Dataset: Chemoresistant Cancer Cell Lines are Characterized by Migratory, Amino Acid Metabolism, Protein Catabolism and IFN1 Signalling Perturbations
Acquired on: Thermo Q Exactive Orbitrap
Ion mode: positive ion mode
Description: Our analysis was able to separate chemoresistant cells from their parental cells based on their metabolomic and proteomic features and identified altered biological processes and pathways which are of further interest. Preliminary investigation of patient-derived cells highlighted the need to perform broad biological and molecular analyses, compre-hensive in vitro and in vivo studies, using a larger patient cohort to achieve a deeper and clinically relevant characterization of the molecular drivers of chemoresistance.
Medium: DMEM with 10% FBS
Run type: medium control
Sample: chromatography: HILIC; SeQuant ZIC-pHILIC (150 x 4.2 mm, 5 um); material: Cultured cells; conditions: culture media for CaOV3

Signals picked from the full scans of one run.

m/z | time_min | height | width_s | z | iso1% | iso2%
719.5605 | 4.29 | 1.6e6 | 26 | 1 | 50 | -
215.1279 | 4.29 | 1.1e6 | 5 | - | - | -
815.6945 | 4.29 | 8.5e5 | 44 | - | - | -
771.5057 | 4.29 | 6.3e5 | 11 | - | - | -
759.6358 | 4.29 | 5.9e5 | 13 | - | - | -
225.1485 | 4.29 | 5.4e5 | 6 | - | - | -
506.7077 | 4.30 | 3.3e6 | 34 | - | - | -
591.6439 | 4.30 | 3.0e6 | 19 | - | - | -
438.2006 | 4.30 | 2.6e6 | 6 | - | - | -
144.1020 | 4.30 | 1.3e6 | 6 | - | - | -
682.5735 | 4.30 | 1.3e6 | 32 | - | - | -
89.0597 | 4.30 | 5.8e5 | 7 | - | - | -
288.1441 | 4.30 | 5.3e5 | 6 | - | - | -
741.6398 | 4.32 | 2.3e6 | 22 | - | - | -
233.1383 | 4.32 | 1.4e6 | 10 | - | - | -
249.1344 | 4.32 | 1.2e6 | 12 | - | - | -
472.3761 | 4.32 | 9.9e5 | 19 | - | - | -
239.1389 | 4.32 | 9.9e5 | 15 | - | - | -
325.2233 | 4.32 | 9.4e5 | 13 | - | - | -
190.1075 | 4.32 | 7.8e5 | 5 | - | - | -
294.1103 | 4.32 | 6.9e5 | 8 | - | - | -
155.1069 | 4.32 | 6.2e5 | 15 | - | - | -
591.4961 | 4.32 | 6.2e5 | 15 | - | - | -
177.0741 | 4.32 | 5.4e5 | 15 | - | - | -
145.0051 | 4.33 | 1.2e6 | 14 | - | - | -
111.1169 | 4.33 | 1.1e6 | 10 | - | - | -
366.3728 | 4.33 | 7.8e5 | 7 | - | - | -
200.1283 | 4.33 | 7.5e5 | 22 | - | - | -
146.9588 | 4.33 | 6.1e5 | 10 | - | - | -
644.6089 | 4.33 | 5.6e5 | 7 | - | - | -
210.8988 | 4.33 | 5.1e5 | 8 | - | - | -
480.3148 | 4.33 | 4.6e5 | 7 | - | - | -
619.5262 | 4.35 | 6.8e5 | 16 | - | - | -
419.7729 | 4.35 | 6.4e5 | 19 | - | - | -
313.1759 | 4.35 | 5.1e5 | 5 | - | - | -
255.1589 | 4.36 | 5.4e5 | 11 | - | - | -
788.6753 | 4.36 | 5.1e5 | 21 | - | - | -
220.1542 | 4.36 | 4.9e5 | 15 | - | - | -
593.6420 | 4.38 | 2.9e6 | 35 | - | - | -
229.1549 | 4.38 | 8.4e5 | 7 | - | - | -
466.3172 | 4.38 | 5.6e5 | 5 | - | - | -
426.3212 | 4.40 | 2.4e6 | 7 | - | - | -
243.1965 | 4.40 | 1.6e6 | 5 | - | - | -
266.1831 | 4.40 | 8.7e5 | 4 | - | - | -
226.2530 | 4.40 | 7.3e5 | 6 | - | - | -
216.1596 | 4.41 | 2.4e6 | 5 | - | - | -
374.1146 | 4.41 | 1.9e6 | 5 | - | - | -
198.1488 | 4.41 | 1.9e6 | 5 | - | - | -
218.1386 | 4.41 | 1.4e6 | 5 | - | - | -
156.1384 | 4.41 | 1.0e6 | 11 | - | - | -
265.1295 | 4.41 | 8.7e5 | 14 | - | - | -
505.2967 | 4.41 | 6.6e5 | 6 | - | - | -
232.1906 | 4.41 | 5.0e5 | 6 | - | - | -
240.1229 | 4.43 | 3.1e6 | 4 | - | - | -
413.2880 | 4.43 | 2.3e6 | 5 | - | - | -
214.1074 | 4.43 | 2.2e6 | 4 | - | - | -
271.1654 | 4.43 | 2.0e6 | 4 | - | - | -
466.2010 | 4.43 | 2.0e6 | 5 | - | - | -
347.1034 | 4.43 | 1.8e6 | 4 | - | - | -
183.1017 | 4.43 | 1.5e6 | 5 | - | - | -
374.1706 | 4.43 | 1.4e6 | 7 | - | - | -
258.1335 | 4.43 | 1.3e6 | 4 | - | - | -
257.1495 | 4.43 | 1.3e6 | 31 | - | - | -
201.1122 | 4.43 | 1.2e6 | 5 | - | - | -
216.1231 | 4.43 | 1.2e6 | 5 | - | - | -
246.1698 | 4.43 | 1.1e6 | 5 | - | - | -
199.0966 | 4.43 | 1.1e6 | 6 | - | - | -
475.3253 | 4.43 | 8.3e5 | 12 | - | - | -
260.1490 | 4.43 | 8.1e5 | 12 | - | - | -
89.0599 | 4.43 | 6.9e5 | 5 | - | - | -
262.1649 | 4.43 | 6.7e5 | 10 | - | - | -
488.2706 | 4.43 | 6.4e5 | 4 | - | - | -
227.1286 | 4.43 | 5.8e5 | 10 | - | - | -
316.2481 | 4.43 | 5.4e5 | 5 | - | - | -
165.0910 | 4.43 | 5.2e5 | 12 | - | - | -
120.0808 | 4.43 | 4.6e5 | 7 | - | - | -
204.1231 | 4.44 | 3.2e6 | 5 | - | - | -
252.1440 | 4.44 | 2.7e6 | 4 | - | - | -
217.1070 | 4.44 | 2.6e6 | 4 | - | - | -
356.1911 | 4.44 | 2.5e6 | 5 | - | - | -
186.1125 | 4.44 | 2.2e6 | 5 | - | - | -
187.0968 | 4.44 | 1.8e6 | 4 | - | - | -
528.2019 | 4.44 | 1.8e6 | 6 | - | - | -
276.1806 | 4.44 | 1.7e6 | 5 | - | - | -
188.0918 | 4.44 | 1.7e6 | 3 | - | - | -
400.2177 | 4.44 | 1.5e6 | 5 | - | - | -
208.0969 | 4.44 | 1.3e6 | 4 | - | - | -
300.7060 | 4.44 | 1.2e6 | 4 | - | - | -
301.1285 | 4.44 | 1.2e6 | 5 | - | - | -
202.1439 | 4.44 | 1.2e6 | 4 | - | - | -
189.1235 | 4.44 | 1.1e6 | 4 | - | - | -
226.1075 | 4.44 | 1.1e6 | 3 | - | - | -
274.1650 | 4.44 | 1.0e6 | 4 | - | - | -
171.1015 | 4.44 | 1.0e6 | 7 | - | - | -
185.1173 | 4.44 | 1.0e6 | 8 | - | - | -
228.1229 | 4.44 | 1.0e6 | 7 | - | - | -
184.1332 | 4.44 | 9.5e5 | 5 | - | - | -
185.0808 | 4.44 | 9.4e5 | 4 | - | - | -
190.1075 | 4.44 | 9.3e5 | 5 | - | - | -
288.1804 | 4.44 | 9.1e5 | 7 | - | - | -
173.0809 | 4.44 | 8.9e5 | 9 | - | - | -
246.1337 | 4.44 | 8.9e5 | 11 | - | - | -
232.1544 | 4.44 | 8.8e5 | 5 | - | - | -
450.1696 | 4.44 | 8.8e5 | 14 | - | - | -
167.1066 | 4.44 | 8.7e5 | 7 | - | - | -
130.0863 | 4.44 | 8.6e5 | 6 | - | - | -
316.1963 | 4.44 | 8.5e5 | 5 | - | - | -
245.1382 | 4.44 | 8.5e5 | 5 | - | - | -
133.0861 | 4.44 | 6.8e5 | 4 | - | - | -
251.1641 | 4.44 | 6.4e5 | 9 | - | - | -
249.1578 | 4.44 | 6.3e5 | 6 | - | - | -
230.1388 | 4.44 | 6.2e5 | 5 | - | - | -
222.1123 | 4.44 | 5.8e5 | 5 | - | - | -
123.0805 | 4.44 | 5.7e5 | 12 | - | - | -
269.1379 | 4.44 | 5.4e5 | 4 | - | - | -
91.0544 | 4.46 | 2.5e6 | 6 | - | - | -
211.1077 | 4.46 | 1.6e6 | 4 | - | - | -
209.1649 | 4.46 | 1.2e6 | 9 | - | - | -
537.1516 | 4.46 | 1.1e6 | 4 | - | - | -
272.2334 | 4.46 | 8.5e5 | 7 | - | - | -
260.1854 | 4.46 | 7.6e5 | 10 | - | - | -
323.1071 | 4.46 | 7.0e5 | 6 | - | - | -
100.1119 | 4.46 | 6.7e5 | 5 | - | - | -
216.0633 | 4.46 | 6.4e5 | 4 | - | - | -
142.0862 | 4.46 | 6.3e5 | 15 | - | - | -
171.1490 | 4.46 | 5.0e5 | 24 | - | - | -
267.1451 | 4.47 | 3.0e6 | 15 | - | - | -
360.3188 | 4.47 | 2.7e6 | 16 | - | - | -
160.0968 | 4.47 | 2.6e6 | 8 | - | - | -
267.2684 | 4.47 | 7.2e5 | 9 | - | - | -
935.5462 | 4.47 | 6.4e5 | 7 | - | - | -
350.3160 | 4.47 | 4.9e5 | 11 | - | - | -
144.9633 | 4.49 | 1.5e6 | 9 | - | - | -
380.1723 | 4.49 | 7.8e5 | 6 | - | - | -
196.0967 | 4.49 | 6.1e5 | 27 | - | - | -
383.3013 | 4.49 | 5.4e5 | 11 | - | - | -
146.9960 | 4.49 | 5.2e5 | 5 | - | - | -
330.1233 | 4.50 | 1.1e6 | 7 | - | - | -
419.0565 | 4.50 | 7.8e5 | 10 | - | - | -
369.2399 | 4.53 | 6.0e5 | 9 | - | - | -
739.6056 | 4.55 | 2.5e6 | 21 | - | - | -
462.3491 | 4.55 | 2.5e6 | 16 | 2 | 76 | -
950.8167 | 4.55 | 2.0e6 | 4 | - | - | -
480.3161 | 4.55 | 9.1e5 | 28 | - | - | -
250.1648 | 4.55 | 5.8e5 | 8 | - | - | -
270.7281 | 4.55 | 5.6e5 | 7 | - | - | -
239.2369 | 4.55 | 4.6e5 | 12 | - | - | -
253.1279 | 4.56 | 2.8e6 | 10 | - | - | -
951.0384 | 4.56 | 8.1e5 | 6 | - | - | -
397.2714 | 4.56 | 6.9e5 | 22 | - | - | -
546.3540 | 4.56 | 5.6e5 | 7 | - | - | -
591.4960 | 4.58 | 7.9e5 | 39 | - | - | -
179.0736 | 4.58 | 7.2e5 | 11 | - | - | -
226.1799 | 4.58 | 5.5e5 | 7 | - | - | -
219.1746 | 4.58 | 5.2e5 | 5 | - | - | -
269.1245 | 4.59 | 7.1e5 | 8 | - | - | -
170.1175 | 4.61 | 1.2e6 | 11 | - | - | -
503.1940 | 4.61 | 6.5e5 | 15 | - | - | -
146.9849 | 4.62 | 2.6e6 | 30 | - | - | -
619.5262 | 4.62 | 1.3e6 | 41 | - | - | -
188.1282 | 4.62 | 1.2e6 | 15 | - | - | -
158.0813 | 4.62 | 1.0e6 | 16 | - | - | -
91.0541 | 4.62 | 8.7e5 | 5 | - | - | -
315.1742 | 4.62 | 7.9e5 | 19 | - | - | -
239.1136 | 4.62 | 7.8e5 | 12 | - | - | -
312.1652 | 4.62 | 5.7e5 | 13 | - | - | -
503.7141 | 4.62 | 5.5e5 | 11 | - | - | -
813.6172 | 4.62 | 4.8e5 | 11 | - | - | -
149.0599 | 4.62 | 4.6e5 | 17 | - | - | -
145.0058 | 4.64 | 9.6e5 | 5 | - | - | -
683.5424 | 4.64 | 9.0e5 | 20 | - | - | -
647.4583 | 4.64 | 8.9e5 | 42 | 1 | 58 | -
306.1215 | 4.64 | 7.9e5 | 14 | - | - | -
452.2849 | 4.64 | 7.4e5 | 22 | - | - | -
314.2772 | 4.64 | 5.7e5 | 14 | - | - | -
144.9652 | 4.65 | 2.0e6 | 11 | - | - | -
395.2151 | 4.65 | 1.8e6 | 26 | - | - | -
358.0909 | 4.65 | 8.6e5 | 52 | - | - | -
158.0600 | 4.65 | 5.3e5 | 11 | - | - | -
787.5990 | 4.65 | 4.8e5 | 5 | - | - | -
142.1228 | 4.65 | 4.7e5 | 6 | - | - | -
187.0601 | 4.67 | 7.9e5 | 15 | - | - | -
190.1076 | 4.68 | 1.0e6 | 14 | - | - | -
121.9581 | 4.68 | 6.1e5 | 57 | - | - | -
88.0757 | 4.68 | 4.5e5 | 10 | - | - | -
145.0296 | 4.70 | 9.8e5 | 13 | - | - | -
292.1755 | 4.71 | 6.5e5 | 16 | - | - | -
418.2910 | 4.73 | 1.1e6 | 18 | - | - | -
146.9613 | 4.73 | 9.1e5 | 9 | - | - | -
235.0804 | 4.73 | 4.5e5 | 12 | - | - | -
355.2224 | 4.74 | 1.3e6 | 23 | - | - | -
186.1239 | 4.74 | 1.0e6 | 70 | - | - | -
616.4062 | 4.76 | 3.3e6 | 19 | 1 | 36 | -
141.1136 | 4.76 | 2.9e6 | 63 | - | - | -
410.1381 | 4.76 | 1.6e6 | 13 | - | - | -
949.8022 | 4.76 | 8.2e5 | 33 | - | - | -
435.1550 | 4.76 | 7.3e5 | 15 | - | - | -
164.9816 | 4.76 | 6.3e5 | 53 | - | - | -
118.0652 | 4.76 | 6.0e5 | 24 | - | - | -
419.7728 | 4.76 | 4.8e5 | 5 | - | - | -
349.7659 | 4.77 | 2.5e6 | 34 | 2 | 31 | -
580.5382 | 4.77 | 6.1e5 | 26 | - | - | -
637.3856 | 4.79 | 1.2e6 | 20 | 1 | 37 | -
105.0335 | 4.79 | 1.2e6 | 16 | - | - | -
620.5289 | 4.79 | 6.7e5 | 31 | - | - | -
91.0544 | 4.80 | 7.7e5 | 9 | - | - | -
404.3734 | 4.80 | 6.5e5 | 38 | - | - | -
114.0551 | 4.82 | 1.8e6 | 12 | - | - | -
259.1650 | 4.82 | 4.7e5 | 13 | - | - | -
467.1958 | 4.83 | 2.4e6 | 18 | 1 | 28 | -
146.9682 | 4.83 | 1.3e6 | 33 | - | - | -
403.1287 | 4.83 | 6.0e5 | 17 | - | - | -
196.0583 | 4.83 | 5.8e5 | 8 | - | - | -
441.1519 | 4.85 | 6.3e5 | 13 | - | - | -
697.5217 | 4.85 | 6.2e5 | 26 | - | - | -
592.3852 | 4.85 | 5.1e5 | 15 | - | - | -
175.0796 | 4.86 | 9.5e5 | 13 | - | - | -
129.0739 | 4.86 | 5.9e5 | 12 | - | - | -
402.1263 | 4.88 | 2.8e6 | 20 | - | - | -
146.9961 | 4.88 | 9.6e5 | 13 | - | - | -
145.0081 | 4.88 | 6.0e5 | 8 | - | - | -
144.9589 | 4.90 | 2.1e6 | 5 | - | - | -
440.1484 | 4.90 | 1.7e6 | 23 | - | - | -
146.9999 | 4.91 | 1.6e6 | 10 | - | - | -
481.1754 | 4.91 | 1.4e6 | 17 | - | - | -
146.9567 | 4.91 | 9.9e5 | 12 | - | - | -
162.9844 | 4.91 | 9.5e5 | 49 | - | - | -
128.9534 | 4.91 | 6.6e5 | 26 | - | - | -
144.0657 | 4.91 | 5.6e5 | 77 | - | - | -
607.5657 | 4.91 | 5.4e5 | 5 | - | - | -
113.0709 | 4.93 | 6.3e5 | 42 | - | - | -
91.0543 | 4.94 | 8.8e5 | 9 | - | - | -
147.0263 | 4.94 | 7.5e5 | 108 | - | - | -
357.0878 | 4.96 | 3.0e6 | 59 | - | - | -
246.1697 | 4.96 | 1.1e6 | 19 | - | - | -
193.0949 | 4.96 | 5.9e5 | 30 | - | - | -
950.8184 | 4.97 | 2.1e6 | 5 | - | - | -
104.0707 | 4.97 | 1.5e6 | 35 | - | - | -
246.8762 | 4.97 | 6.8e5 | 20 | - | - | -
217.0332 | 4.97 | 5.2e5 | 18 | - | - | -
977.8328 | 5.00 | 7.8e5 | 37 | - | - | -
250.0509 | 5.00 | 6.5e5 | 70 | - | - | -
112.0870 | 5.02 | 3.1e6 | 76 | - | - | -
147.9775 | 5.02 | 2.3e6 | 112 | - | - | -
209.1019 | 5.02 | 2.2e6 | 15 | - | - | -
145.0041 | 5.02 | 1.5e6 | 5 | - | - | -
146.0812 | 5.02 | 9.7e5 | 24 | - | - | -
194.1176 | 5.02 | 8.7e5 | 39 | - | - | -
90.0914 | 5.02 | 4.7e5 | 37 | - | - | -
348.7726 | 5.03 | 1.1e6 | 30 | - | - | -
223.0961 | 5.03 | 4.8e5 | 7 | - | - | -
226.1284 | 5.05 | 1.3e6 | 13 | - | - | -
146.9644 | 5.05 | 9.4e5 | 30 | - | - | -
95.0604 | 5.05 | 8.9e5 | 62 | - | - | -
146.9352 | 5.05 | 6.3e5 | 20 | - | - | -
144.9665 | 5.06 | 2.1e6 | 25 | - | - | -
132.9647 | 5.06 | 1.4e6 | 57 | - | - | -
144.9352 | 5.06 | 1.4e6 | 34 | - | - | -
104.0707 | 5.06 | 1.3e6 | 41 | - | - | -
106.0863 | 5.06 | 8.2e5 | 54 | - | - | -
326.8231 | 5.06 | 6.6e5 | 23 | - | - | -
235.8882 | 5.08 | 6.5e5 | 11 | - | - | -
380.1636 | 5.09 | 1.4e6 | 35 | - | - | -
91.0542 | 5.09 | 1.1e6 | 10 | - | - | -
471.3524 | 5.09 | 8.1e5 | 31 | - | - | -
145.8697 | 5.09 | 6.4e5 | 6 | - | - | -
88.0756 | 5.09 | 4.7e5 | 9 | - | - | -
146.9852 | 5.11 | 2.1e6 | 15 | - | - | -
172.1163 | 5.11 | 7.8e5 | 79 | - | - | -
389.8119 | 5.11 | 7.7e5 | 48 | 2 | 48 | -
150.1124 | 5.11 | 6.5e5 | 67 | - | - | -
505.7113 | 5.11 | 5.6e5 | 17 | - | - | -
212.1489 | 5.11 | 5.0e5 | 17 | - | - | -
551.5034 | 5.11 | 4.7e5 | 7 | - | - | -
146.9603 | 5.12 | 8.0e5 | 8 | - | - | -
951.0408 | 5.14 | 1.3e6 | 11 | - | - | -
647.5575 | 5.14 | 6.4e5 | 45 | - | - | -
91.0545 | 5.15 | 1.3e6 | 21 | - | - | -
210.8988 | 5.15 | 1.2e6 | 86 | - | - | -
249.1848 | 5.15 | 5.9e5 | 18 | - | - | -
136.0757 | 5.17 | 2.9e6 | 49 | - | - | -
144.9632 | 5.17 | 7.8e5 | 11 | - | - | -
104.9590 | 5.18 | 7.8e5 | 92 | - | - | -
815.6959 | 5.20 | 5.3e5 | 28 | - | - | -
158.0599 | 5.20 | 5.1e5 | 19 | - | - | -
145.0306 | 5.21 | 1.2e6 | 22 | - | - | -
586.1859 | 5.21 | 9.9e5 | 43 | - | - | -
565.2077 | 5.21 | 4.7e5 | 8 | - | - | -
706.2270 | 5.23 | 1.0e6 | 23 | - | - | -
376.1013 | 5.24 | 2.2e6 | 56 | - | - | -
728.2092 | 5.24 | 1.0e6 | 35 | - | - | -
415.0385 | 5.24 | 6.7e5 | 8 | - | - | -
106.9570 | 5.24 | 4.8e5 | 8 | - | - | -
129.9582 | 5.24 | 4.6e5 | 5 | - | - | -
120.0656 | 5.24 | 4.5e5 | 14 | - | - | -
418.7764 | 5.26 | 4.8e5 | 10 | - | - | -
696.5381 | 5.28 | 5.7e5 | 11 | - | - | -
356.1162 | 5.29 | 1.0e6 | 21 | - | - | -
116.0707 | 5.29 | 8.3e5 | 77 | - | - | -
971.6352 | 5.29 | 4.9e5 | 11 | - | - | -
130.0861 | 5.31 | 7.0e5 | 34 | - | - | -
729.2068 | 5.31 | 6.9e5 | 16 | - | - | -
727.2075 | 5.32 | 2.9e6 | 26 | - | - | -
123.9644 | 5.32 | 2.3e6 | 75 | - | - | -
224.1281 | 5.32 | 1.2e6 | 15 | - | - | -
523.2225 | 5.32 | 7.8e5 | 26 | - | - | -
215.9785 | 5.32 | 5.9e5 | 27 | - | - | -
707.2249 | 5.32 | 5.5e5 | 12 | - | - | -
391.0725 | 5.34 | 2.1e6 | 36 | - | - | -
214.0998 | 5.34 | 7.8e5 | 46 | - | - | -
229.1820 | 5.34 | 7.3e5 | 35 | - | - | -
185.1283 | 5.35 | 8.3e5 | 57 | - | - | -
331.1085 | 5.35 | 7.2e5 | 42 | - | - | -
119.0897 | 5.35 | 5.2e5 | 8 | - | - | -
705.2253 | 5.37 | 2.5e6 | 32 | - | - | -
146.9580 | 5.37 | 1.7e6 | 8 | - | - | -
146.9960 | 5.37 | 9.7e5 | 18 | - | - | -
233.8703 | 5.37 | 9.5e5 | 11 | - | - | -
397.0802 | 5.37 | 9.4e5 | 68 | - | - | -
235.8682 | 5.37 | 6.4e5 | 6 | - | - | -
212.0572 | 5.37 | 4.7e5 | 7 | - | - | -
564.2035 | 5.38 | 1.3e6 | 17 | - | - | -
310.1297 | 5.38 | 1.0e6 | 27 | - | - | -
153.8595 | 5.38 | 8.4e5 | 64 | - | - | -
187.0598 | 5.38 | 4.6e5 | 10 | - | - | -
131.9616 | 5.40 | 8.8e5 | 81 | - | - | -
235.9519 | 5.40 | 7.1e5 | 15 | - | - | -
233.9530 | 5.40 | 6.2e5 | 6 | - | - | -
171.1490 | 5.40 | 5.8e5 | 32 | - | - | -
138.0662 | 5.41 | 9.7e5 | 26 | - | - | -
377.0950 | 5.41 | 6.6e5 | 22 | - | - | -
398.1738 | 5.41 | 6.5e5 | 38 | - | - | -
415.0381 | 5.41 | 4.9e5 | 9 | - | - | -
680.4722 | 5.43 | 7.5e5 | 7 | - | - | -
212.8971 | 5.46 | 9.6e5 | 74 | - | - | -
704.5768 | 5.46 | 8.4e5 | 11 | - | - | -
616.4059 | 5.46 | 6.2e5 | 6 | - | - | -
812.6122 | 5.47 | 6.3e5 | 29 | - | - | -
88.0757 | 5.47 | 5.1e5 | 18 | - | - | -
146.9925 | 5.49 | 1.8e6 | 125 | - | - | -
145.0303 | 5.49 | 1.2e6 | 35 | - | - | -
192.1020 | 5.49 | 1.2e6 | 64 | - | - | -
179.0898 | 5.49 | 5.8e5 | 29 | - | - | -
118.0652 | 5.50 | 5.6e5 | 32 | - | - | -
103.9510 | 5.50 | 5.2e5 | 28 | - | - | -
91.0544 | 5.52 | 9.1e5 | 9 | - | - | -
119.0897 | 5.52 | 5.4e5 | 29 | - | - | -
168.1229 | 5.53 | 1.6e6 | 57 | - | - | -
192.1384 | 5.53 | 9.6e5 | 127 | - | - | -
151.0967 | 5.55 | 3.2e6 | 43 | - | - | -
174.0552 | 5.55 | 8.5e5 | 36 | - | - | -
587.5442 | 5.55 | 6.1e5 | 16 | - | - | -
181.0260 | 5.55 | 5.0e5 | 15 | - | - | -
144.9375 | 5.56 | 1.5e6 | 63 | - | - | -
336.1802 | 5.56 | 6.1e5 | 14 | - | - | -
105.0336 | 5.58 | 9.2e5 | 41 | - | - | -
146.9326 | 5.58 | 6.7e5 | 84 | - | - | -
103.9504 | 5.58 | 5.6e5 | 12 | - | - | -
190.1075 | 5.62 | 1.1e6 | 27 | - | - | -
147.0032 | 5.62 | 1.1e6 | 17 | - | - | -
181.0691 | 5.62 | 6.1e5 | 34 | - | - | -
147.0287 | 5.65 | 6.9e5 | 46 | - | - | -
787.6666 | 5.65 | 5.4e5 | 22 | - | - | -
329.8449 | 5.67 | 5.2e5 | 31 | - | - | -
422.7438 | 5.67 | 4.7e5 | 10 | - | - | -
146.9682 | 5.68 | 1.7e6 | 83 | - | - | -
238.9149 | 5.68 | 1.7e6 | 103 | - | - | -
145.0272 | 5.68 | 1.5e6 | 76 | - | - | -
235.8883 | 5.68 | 6.6e5 | 6 | - | - | -
100.0758 | 5.68 | 4.8e5 | 11 | - | - | -
144.9631 | 5.70 | 3.0e6 | 16 | - | - | -
144.9976 | 5.70 | 2.4e6 | 49 | - | - | -
146.9607 | 5.70 | 1.4e6 | 16 | - | - | -
146.9962 | 5.70 | 1.2e6 | 29 | - | - | -
233.8763 | 5.70 | 6.0e5 | 13 | - | - | -
206.1389 | 5.70 | 5.9e5 | 35 | - | - | -
300.2898 | 5.70 | 5.9e5 | 15 | - | - | -
235.8738 | 5.70 | 5.8e5 | 13 | - | - | -
235.9588 | 5.70 | 4.6e5 | 12 | - | - | -
144.9727 | 5.71 | 3.3e6 | 63 | - | - | -
597.6387 | 5.71 | 7.2e5 | 6 | - | - | -
217.0333 | 5.73 | 7.0e5 | 30 | - | - | -
814.6866 | 5.73 | 5.4e5 | 25 | - | - | -
233.9393 | 5.75 | 8.6e5 | 5 | - | - | -
145.8694 | 5.75 | 5.5e5 | 11 | - | - | -
250.0509 | 5.75 | 5.0e5 | 5 | - | - | -
785.6517 | 5.75 | 4.8e5 | 7 | - | - | -
392.2875 | 5.75 | 4.8e5 | 12 | - | - | -
211.1077 | 5.76 | 2.6e6 | 44 | - | - | -
144.1026 | 5.76 | 6.9e5 | 28 | - | - | -
249.1847 | 5.76 | 5.6e5 | 23 | - | - | -
193.8913 | 5.76 | 5.1e5 | 12 | - | - | -
145.0048 | 5.78 | 2.5e6 | 16 | - | - | -
196.8840 | 5.78 | 1.8e6 | 124 | - | - | -
224.9144 | 5.79 | 5.8e5 | 15 | - | - | -
114.0551 | 5.79 | 5.4e5 | 44 | - | - | -
106.9571 | 5.79 | 4.8e5 | 5 | - | - | -
704.5755 | 5.81 | 5.1e5 | 8 | - | - | -
387.2481 | 5.81 | 4.7e5 | 10 | - | - | -
174.0762 | 5.85 | 2.9e6 | 35 | - | - | -
